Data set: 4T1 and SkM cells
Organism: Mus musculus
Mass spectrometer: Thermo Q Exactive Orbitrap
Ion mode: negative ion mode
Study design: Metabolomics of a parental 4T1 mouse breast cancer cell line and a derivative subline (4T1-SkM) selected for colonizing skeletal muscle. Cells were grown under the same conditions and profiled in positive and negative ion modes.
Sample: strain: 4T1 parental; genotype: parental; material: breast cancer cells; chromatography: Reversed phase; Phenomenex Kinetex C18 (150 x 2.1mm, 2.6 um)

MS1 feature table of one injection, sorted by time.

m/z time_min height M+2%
209.085 1.78 3.4e4 -
305.033 1.78 2.8e4 -
125.898 1.78 2.2e4 -
411.188 1.78 1.7e4 -
311.080 1.78 1.6e4 -
340.002 1.78 1.3e4 -
162.055 1.78 1.2e4 -
319.195 1.78 1.0e4 -
204.110 1.78 8.3e3 -
137.891 1.78 7.4e3 -
313.129 1.79 9.7e4 -
249.153 1.79 8.4e4 -
180.972 1.79 3.7e4 -
479.161 1.79 3.4e4 -
417.177 1.79 2.8e4 -
155.143 1.79 2.7e4 -
247.137 1.79 2.2e4 -
108.044 1.79 9.7e3 -
89.940 1.79 9.4e3 -
92.973 1.79 6.9e3 -
143.070 1.79 5.5e4 -
185.081 1.79 2.7e4 -
177.095 1.79 2.1e4 -
199.170 1.79 1.6e4 -
237.117 1.79 1.6e4 -
158.126 1.79 1.2e4 -
353.031 1.80 9.4e4 31
105.018 1.80 7.4e4 -
114.933 1.80 7.2e4 -
339.090 1.80 6.9e4 -
223.101 1.80 6.8e4 -
365.122 1.80 6.7e4 -
377.076 1.80 6.4e4 -
687.220 1.80 6.1e4 -
82.953 1.80 6.0e4 -
387.166 1.80 6.0e4 -
367.031 1.80 5.8e4 -
128.958 1.80 4.9e4 -
135.970 1.80 4.8e4 -
329.110 1.80 4.7e4 -
